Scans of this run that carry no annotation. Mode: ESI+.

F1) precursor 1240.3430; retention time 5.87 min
428.1148 100
429.1181 28
430.1118 38
431.1128 9

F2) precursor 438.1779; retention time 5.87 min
98.9187 4
121.0659 100
122.0678 13
233.0802 4
245.1080 4
258.0814 5
273.1056 11
291.1091 5

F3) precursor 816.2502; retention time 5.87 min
242.0867 5
277.0532 22
278.0569 5
279.0503 17
280.0547 5
295.0643 21
296.0667 7
297.0615 26
298.0651 5
305.0494 11
306.0534 4
307.0456 15
323.0592 15
324.0647 5
325.0560 17
406.1333 66
407.1359 43
408.1312 100
409.1327 38
410.1351 5

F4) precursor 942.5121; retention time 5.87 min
132.9908 6
153.1642 5
195.0382 5
207.8817 8
223.9166 7
229.1619 5
261.1492 7
283.9476 6
292.8809 6
296.1805 7
313.1070 9
314.8386 5
328.6827 6
333.7284 5
354.8835 6
364.2657 7
406.1089 5
413.1785 6
414.2797 6
428.0605 7
428.1137 100
428.5218 7
428.8556 6
429.1129 24
429.1648 5
430.1118 57
431.1161 18
431.9069 5
480.1024 9
519.1788 7
536.2228 7
537.3938 27
538.3977 19
538.4650 7
620.7622 6
853.2195 5

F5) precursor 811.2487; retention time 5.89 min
277.0532 11
295.0630 23
297.0617 5
305.0489 13
307.0446 4
323.0592 17
406.1338 100
407.1356 24
408.1299 25
409.1347 5

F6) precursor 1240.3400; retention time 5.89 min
428.1147 100
429.1181 21
430.1127 37
431.1133 8

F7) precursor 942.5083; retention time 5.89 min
204.7711 6
213.1052 5
236.1623 5
284.7765 6
297.9023 5
345.0245 4
362.2968 9
367.1735 4
398.1187 6
412.1312 6
417.8439 8
428.1132 100
429.1178 46
430.0515 5
430.1110 49
431.1178 18
432.1272 5
434.1100 5
440.9458 4
445.7484 4
447.2455 5
536.1857 5
537.3981 40
538.3979 18
571.2599 5
584.7149 5
597.9371 4
622.1313 5
798.2652 5

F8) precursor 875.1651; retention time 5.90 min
193.0890 17
236.9184 19
251.7913 16
259.9572 15
288.3411 14
305.0487 14
331.9490 15
336.0884 18
344.7140 16
357.1554 17
363.9921 18
367.1544 22
384.0053 18
387.9977 14
400.0113 16
402.0083 18
405.9965 17
414.0055 17
428.0150 15
428.1221 18
429.1209 18
430.1145 18
440.4236 17
451.0840 22
466.9116 25
468.0550 97
469.0562 26
470.0556 100
471.0547 24
472.0407 16
473.2896 17
477.6902 17
486.0583 28
487.0797 16
708.4637 15
761.6820 17

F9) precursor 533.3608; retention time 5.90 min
135.0945 13
156.0447 53
252.2779 6
259.8994 52
260.8597 47
283.1264 41
288.1383 45
295.0613 48
298.8753 9
321.9090 36
349.1328 31
353.0336 54
372.9010 36
377.9219 42
387.2845 42
398.8021 6
408.1247 31
428.1180 29
447.0940 42
453.0899 41
469.0687 39
483.3839 25
488.3060 18
531.2933 32
531.3438 27
533.3568 100

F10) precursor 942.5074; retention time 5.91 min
428.1140 100
429.1165 26
430.1149 32
431.1108 9
537.3924 30
538.3933 12
539.4019 6

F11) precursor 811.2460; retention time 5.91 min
116.8793 15
134.0372 18
160.9256 18
162.9949 17
244.7667 11
277.0452 13
283.2706 13
286.9707 12
290.9935 14
295.0650 42
297.0648 10
298.0639 19
304.0624 12
305.0453 30
307.0461 14
313.9034 14
323.0566 26
324.0588 13
325.0599 21
388.1266 22
389.1474 16
390.1375 13
406.1329 100
407.1415 21
408.1340 46
409.1352 20
411.1219 11
428.1099 15
428.1387 16
429.8165 14
449.0490 15
475.7697 11
478.7437 16
640.2421 16
654.8228 12
753.4161 13

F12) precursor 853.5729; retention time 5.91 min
122.9531 43
192.9453 37
281.7318 37
291.1124 34
337.1037 33
339.9674 36
346.1531 12
357.8442 12
428.1142 80
429.1194 31
430.1080 55
444.5056 8
444.6525 16
448.1251 29
478.7655 21
547.7740 11
568.0300 29
605.8328 26
647.6866 41
648.0869 21
650.0340 26
655.9896 39
675.9794 17
694.9778 28
729.0547 38
758.4724 21
761.7483 21
807.9924 36
809.0137 28
843.9893 20
846.8597 24
848.5865 28
848.6909 21
850.9885 33
853.5837 100

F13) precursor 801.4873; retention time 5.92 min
120.9902 35
129.9942 34
133.9911 39
155.0643 36
232.0938 37
255.1184 30
278.8993 43
287.1123 19
288.9295 34
312.9626 27
340.9075 21
371.1698 33
375.1799 22
390.4638 20
395.3518 19
419.8155 32
423.9485 29
428.1183 25
429.1029 28
432.8795 30
474.2125 29
484.1414 20
538.3911 19
544.1188 22
562.8147 32
606.1708 24
607.1022 25
614.8160 26
628.7216 32
649.8463 40
657.7954 26
668.4095 23
692.0165 19
797.5347 27
799.5369 27
801.4904 100

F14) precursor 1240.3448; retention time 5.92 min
335.8661 15
357.1428 15
388.9668 13
420.7540 17
425.6878 16
427.7229 8
428.1132 100
428.3570 16
429.1215 27
430.1132 17
430.9065 17
431.1150 25
461.9706 15
518.8025 13
530.8532 11
555.7545 13
577.4371 10
588.9145 15
616.6977 11
672.3207 13
685.2372 17
706.2514 7
752.0346 17
810.7016 11
833.4011 18
880.3545 26
899.9916 9
950.4584 19
958.9756 24
1021.4021 11
1036.9493 13
1078.8367 14
1086.3215 13
1095.2546 21
1138.4597 10
1187.8245 12

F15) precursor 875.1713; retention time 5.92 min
129.9896 32
195.0771 47
250.7755 32
307.1451 33
367.9254 34
421.9878 30
423.9444 25
428.1099 26
442.0082 31
448.8551 24
452.8232 32
468.0543 100
469.0643 33
470.0519 96
470.0867 37
471.0711 26
471.5334 26
472.0435 26
473.0386 32
488.0732 25
490.0607 39
495.0894 32
497.2440 32
500.8543 31
503.5751 45
569.7437 35
587.7752 41
592.9738 28
618.8198 32
654.9909 25
680.1617 33
702.9865 27
705.8442 41
720.3321 26
728.6472 28
760.0299 27

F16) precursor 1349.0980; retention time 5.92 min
123.9416 26
255.9934 15
357.1555 13
392.9573 22
395.7952 11
428.1155 100
429.1163 58
430.1122 65
431.1142 56
444.0819 17
448.1133 18
501.2152 14
557.2193 16
607.7203 14
671.1085 20
705.8125 19
743.7559 16
806.7170 16
848.0126 17
892.9896 20
900.8397 21
937.5313 15
963.4678 15
978.5491 21
981.7222 22
985.6861 12
1022.1528 14
1029.2280 18
1031.6111 20
1036.9429 19
1078.4836 16
1089.6565 14
1156.6432 13
1178.4662 14
1199.7898 15
1228.6746 17

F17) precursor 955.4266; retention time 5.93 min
112.1132 16
122.1005 8
153.1172 11
158.1077 6
181.1072 8
189.0970 6
198.1116 7
200.0707 7
217.0878 6
218.8675 7
226.2816 8
246.0763 7
251.1129 6
253.9436 7
260.0937 17
261.0960 8
262.1081 16
281.1357 8
293.1105 11
321.1143 9
338.1367 11
339.1537 8
350.1374 10
354.1688 9
360.1559 7
392.0662 7
417.4699 7
428.1100 6
432.2186 100
433.2249 43
435.2282 7
460.2162 7
461.2158 12
478.2263 20
479.2248 7
484.7810 6

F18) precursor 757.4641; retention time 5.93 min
107.9692 11
135.0067 19
136.0099 12
199.0978 16
215.0943 11
226.1894 9
227.1717 16
244.1413 10
262.1021 13
265.9539 13
297.2913 11
318.2025 9
330.9274 11
331.1628 12
335.8916 14
360.2088 12
364.2505 16
371.1737 10
382.6650 9
385.1608 11
407.2047 11
408.9174 9
429.1358 11
430.1216 23
433.1984 17
469.9400 11
484.8687 14
500.2444 12
500.8767 12
507.2531 11
521.5851 13
537.3984 18
611.2442 10
726.4346 13
752.1493 10
757.4634 100

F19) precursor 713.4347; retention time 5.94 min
164.9293 48
203.0660 62
224.1371 62
227.1177 52
230.1158 50
243.9889 39
244.1195 41
246.1064 54
288.1081 52
288.9228 39
289.9284 45
290.1420 52
306.2528 42
347.1611 51
357.1706 58
367.1508 38
371.1704 45
372.1598 39
376.2061 42
385.1804 38
408.7846 55
409.9846 38
428.1050 100
429.1238 45
430.1013 38
442.9963 66
463.2677 42
465.1717 61
481.8145 39
483.1785 49
488.0204 48
520.1226 45
527.1728 42
638.2243 71
645.3234 71
689.6207 39

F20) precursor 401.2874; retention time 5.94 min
133.0551 25
135.0067 18
135.0469 23
155.0650 27
157.0484 26
205.0790 19
218.0996 61
241.0753 24
242.0790 41
245.1188 30
246.0789 25
246.0959 28
256.0858 28
258.0812 43
258.1378 18
258.9923 16
259.0826 32
273.1039 63
274.0961 45
283.2731 26
284.2740 29
284.7688 10
290.9868 37
291.1194 59
292.0266 21
292.0977 28
296.2918 20
299.1886 6
301.0954 28
312.8852 24
321.2060 19
343.2008 3
350.7526 26
358.9068 9
401.2888 100

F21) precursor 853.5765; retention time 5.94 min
260.9081 23
313.1951 23
338.4169 7
356.9149 27
367.1470 17
384.9148 7
385.1725 28
405.9125 16
425.1542 15
428.0935 24
428.9958 11
450.8603 13
471.9874 21
478.7699 20
496.1086 14
504.1783 23
516.1810 21
531.7662 17
537.3802 17
537.4172 22
538.7607 17
538.9963 14
543.9889 21
570.1239 12
580.2192 25
625.1884 11
692.7445 9
697.8035 11
698.7449 16
757.4533 10
807.9944 20
808.7704 26
819.1104 17
849.5609 13
851.4183 13
853.5817 100

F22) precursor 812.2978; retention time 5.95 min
129.9919 32
136.0749 32
205.1274 28
252.7872 21
302.7727 23
324.0732 30
329.8674 18
336.8955 20
355.7089 26
372.1637 22
405.2832 18
406.1205 20
407.1855 80
408.1925 25
409.1794 21
411.2430 21
421.9183 21
426.1725 17
428.1140 100
429.1235 40
430.1109 59
431.1281 21
468.8793 20
491.1383 18
494.1732 18
516.1765 39
530.8854 26
537.4033 18
556.7543 18
574.1943 18
583.7915 20
628.5370 23
667.9053 23
668.2192 25
679.9127 26
682.0681 26

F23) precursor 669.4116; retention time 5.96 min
113.0193 59
139.0776 61
140.0952 72
156.0697 50
157.0758 72
158.0251 55
171.0610 55
185.0750 72
199.0926 96
200.1017 54
213.1140 59
215.0897 76
215.1177 62
223.0062 70
243.1223 53
259.1138 54
261.1010 59
267.1334 66
269.2096 50
315.1792 100
326.8343 50
326.9567 54
331.1660 72
345.2058 77
351.1591 59
357.1443 51
360.8719 57
371.1586 50
402.2957 53
435.2348 51
445.8285 74
485.2281 61
487.2118 86
522.1763 64
550.9556 53
557.2880 54

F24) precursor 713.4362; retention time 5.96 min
107.9733 21
131.0698 19
158.9748 17
251.0561 16
262.9535 16
276.9218 12
280.7872 14
288.9194 10
322.9169 16
331.1628 23
347.9403 9
363.8974 9
371.1622 16
372.1790 10
375.2147 13
428.1388 23
430.1013 14
442.9084 15
450.1084 12
476.1345 9
477.7253 12
478.1126 11
479.2534 10
491.1384 13
493.7530 13
507.9392 11
513.7783 14
566.8354 17
591.9621 14
593.1581 15
602.7310 9
642.3741 8
656.3466 8
669.0220 11
711.2587 8
713.4428 100

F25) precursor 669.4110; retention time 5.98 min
107.9713 63
125.0966 100
127.0408 78
147.1141 63
165.1366 40
169.0833 82
189.9438 90
193.0423 80
220.9337 53
260.9373 70
265.1433 63
267.9638 27
280.0709 30
300.8402 58
306.1730 22
311.2963 58
314.8248 60
338.1281 68
347.7365 42
367.8227 48
371.1664 33
372.1525 53
380.9309 33
413.1143 75
416.2147 70
419.1719 53
419.2045 18
428.1097 50
430.1389 23
450.2904 22
456.0589 8
483.7873 40
504.3442 25
546.3781 53
555.2250 55
565.1124 58

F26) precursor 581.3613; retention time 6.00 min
102.0953 9
127.0341 15
141.0535 9
148.9230 9
155.0595 10
156.0699 9
171.0658 12
172.8516 9
173.0741 10
180.9140 9
182.8897 9
184.1083 18
185.0737 9
199.0954 28
200.0935 9
217.0753 11
222.8938 12
227.1210 9
231.1066 10
239.0773 9
243.1212 20
256.0670 11
260.1246 10
262.1122 8
271.1597 11
287.1498 8
297.2231 10
299.1064 8
375.2113 11
381.1564 10
431.1137 11
487.0499 8
509.2655 18
548.3293 8
556.5907 8
581.3655 100

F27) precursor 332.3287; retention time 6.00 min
124.9743 33
178.0211 26
210.9089 31
240.1618 25
240.1988 15
240.2661 100
240.2975 27
240.9026 15
241.2704 23
242.0098 15
256.0893 15

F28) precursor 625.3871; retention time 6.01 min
126.0714 71
132.9887 63
146.0900 100
187.9303 67
199.0925 92
218.9355 46
220.9277 63
230.1123 81
263.2541 67
324.0019 77
324.0557 15
351.2079 69
359.2278 56
359.9222 60
370.1472 60
371.1473 42
389.2422 85
410.9368 48
430.8286 50
443.0849 65
450.1385 77
452.0195 37
505.7219 77
537.3902 63
566.2770 73
569.1223 77
596.9409 48
612.9676 69
621.2441 46
621.4227 62
622.1622 88
622.4203 96
623.4586 38
625.3927 90

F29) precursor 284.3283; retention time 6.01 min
135.0786 83
166.8238 83
183.1185 83
198.1220 85
199.8655 100
217.0020 69
268.0616 75
272.1011 65
276.9156 92

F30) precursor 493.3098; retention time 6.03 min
107.9754 16
111.0459 13
112.0502 9
121.0647 11
127.0362 14
155.0679 13
156.0746 11
172.0621 10
186.0848 10
215.0931 13
219.0177 11
227.1342 18
257.0869 13
260.1179 9
275.1231 9
278.8661 9
289.9827 10
294.1119 9
347.2168 10
351.1223 11
353.0750 10
357.1669 11
365.1438 13
367.9483 9
369.6913 10
377.8293 10
383.1169 14
389.2260 11
401.1747 11
421.2278 10
422.2373 11
423.2194 11
435.2930 10
463.0665 11
478.2084 11
493.3108 100

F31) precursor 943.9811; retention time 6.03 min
135.0021 18
146.9957 12
158.0201 9
226.9498 12
239.0863 10
250.1771 13
308.6888 9
321.2310 9
353.0339 18
357.0165 13
357.7013 17
371.1469 12
427.7724 13
428.1124 100
428.9134 12
429.1128 40
430.1176 32
431.1167 13
431.3447 10
443.5370 12
446.8713 11
475.1969 16
521.8444 11
537.3908 19
538.3967 11
539.4009 13
559.2274 11
590.1711 10
594.0601 11
604.0853 9
605.0151 10
649.9986 9
688.8109 11
841.3954 14
869.9333 9
943.9729 11

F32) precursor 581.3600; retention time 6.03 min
127.0362 19
155.0618 22
158.9648 14
201.0150 16
232.0999 10
242.1148 16
243.7496 11
279.8075 18
313.8753 18
326.1547 16
332.9218 25
357.1481 33
359.1708 18
372.3634 4
389.4813 2
406.1090 12
408.0808 8
515.1461 14
527.1226 15
533.0751 6
561.8568 19
578.2123 18
578.3128 12
578.3463 6
578.3989 8
581.3583 100

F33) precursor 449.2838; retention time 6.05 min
111.0422 22
127.0384 19
141.0554 20
145.9935 17
156.0732 26
157.0682 23
163.9237 21
200.9725 21
218.1142 15
224.7601 15
225.0556 19
236.0368 22
250.9992 23
255.9710 21
258.9991 20
272.0415 25
273.0108 19
274.9248 15
288.0035 20
291.0202 18
301.1851 15
337.1693 16
345.2796 23
347.2091 18
365.1430 17
365.1668 23
369.1273 17
383.1621 16
385.9305 16
405.1747 23
406.1719 18
410.1013 22
423.1607 19
435.4504 16
437.1966 15
449.2838 100

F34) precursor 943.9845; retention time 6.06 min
133.0504 25
192.1194 43
243.9484 35
270.9691 26
315.3224 31
324.1733 23
331.1517 29
357.1543 28
371.1721 60
419.1549 24
424.0857 35
424.1694 30
426.0654 28
426.0983 24
427.0685 30
428.1158 95
429.1234 79
430.1182 94
430.9104 36
439.1463 52
537.3841 100
538.3930 29
539.4019 29
540.4072 32
544.0629 24
567.1051 26
575.8357 27
579.5910 26
587.3552 37
606.0872 28
613.4001 37
691.3118 43
712.7080 28
753.0443 25
758.8338 31
858.2435 29

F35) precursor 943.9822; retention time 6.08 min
111.0768 15
129.9828 22
270.9725 17
327.9362 24
343.2154 15
350.8195 28
358.1642 22
358.6993 17
362.9146 22
369.2129 24
371.1582 15
372.1750 19
417.8724 16
423.2233 17
426.0742 20
427.0110 18
427.2454 15
428.1112 100
428.1441 23
429.1243 21
430.1095 19
431.9647 15
454.8413 16
458.8998 20
462.8692 23
503.1329 17
538.3842 17
541.8416 19
559.1423 17
730.2103 16
738.9830 23
767.4606 16
771.2697 15
777.7336 18
777.9723 15
943.9828 21

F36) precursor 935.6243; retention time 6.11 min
123.9372 28
146.9839 26
221.0548 33
235.1175 26
307.9304 34
321.1369 47
322.1493 27
331.3149 27
359.0199 34
368.9263 21
371.1617 28
373.1588 24
374.3554 24
379.9911 26
394.8607 22
409.1307 28
419.1674 51
421.2373 100
422.2348 21
423.2521 24
424.1575 21
424.1862 28
425.2239 28
471.9268 27
489.2655 28
504.7907 26
522.9406 21
525.7845 24
528.1237 32
537.3972 28
555.4214 22
599.9198 21
665.7878 24
706.3255 21
776.0641 24
921.1437 40

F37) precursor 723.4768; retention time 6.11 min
129.9896 48
155.0568 33
158.9597 25
227.0547 30
273.1096 34
286.2362 32
309.1855 18
321.1454 32
357.1330 14
358.1530 25
369.8329 34
371.0280 16
371.1641 71
373.1549 30
420.1867 28
420.7785 27
426.2999 12
428.0894 16
439.0674 23
447.1237 27
468.0651 7
534.0405 22
537.3849 22
611.0712 8
615.3442 20
623.4478 25
633.3413 20
720.3322 18
721.3260 20
723.4678 100

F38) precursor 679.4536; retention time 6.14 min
228.0849 28
229.1622 22
234.8829 27
242.8279 24
308.9655 24
327.9007 18
331.1849 20
338.7140 20
364.2776 14
365.1481 28
371.1594 22
371.3583 14
372.1715 24
389.1715 20
419.1883 29
426.8883 15
439.1597 13
439.2014 14
482.2477 3
493.9571 9
496.4507 18
511.1117 20
524.1481 28
531.7073 18
537.3693 30
538.3826 19
608.1285 6
638.9645 17
670.0941 23
676.5549 22
679.4557 100

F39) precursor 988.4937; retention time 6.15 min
120.9882 5
123.9440 7
132.9886 6
172.0414 8
226.9560 7
258.9126 6
275.7014 5
280.8676 5
357.1447 10
369.2135 6
371.1608 9
421.2405 6
432.8718 5
436.5027 8
460.2574 5
473.9803 7
474.1012 100
475.1028 19
476.1033 30
477.1093 10
478.1567 5
478.9317 5
479.2453 6
492.1187 5
495.8743 5
537.3888 22
538.3982 15
539.3831 5
539.4156 7
567.1062 8
620.7333 9
651.4920 5
727.0043 5
825.6694 5
880.2258 5
905.9735 6

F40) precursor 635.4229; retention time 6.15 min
133.0851 36
165.9433 27
199.1013 28
226.9560 40
261.1946 32
263.1992 27
277.2137 28
287.1363 32
314.8531 33
336.0051 42
343.9501 32
365.1398 27
371.1742 32
372.1488 16
386.6979 19
419.1964 28
439.1555 28
501.7374 24
538.4033 34
569.1271 42
579.3334 28
588.6448 22
604.2328 27
615.1722 49
628.9969 32
629.1018 8
633.4573 26
635.4322 100

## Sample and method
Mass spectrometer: maXis
Study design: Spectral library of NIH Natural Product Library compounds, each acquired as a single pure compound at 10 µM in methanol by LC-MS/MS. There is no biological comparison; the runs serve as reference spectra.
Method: Bruker maXis qTOF, positive ESI, C18 reversed phase LC-MS/MS
Run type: standard
Material: natural product library compound MLS000728602
Title: NIH Natural Products Library
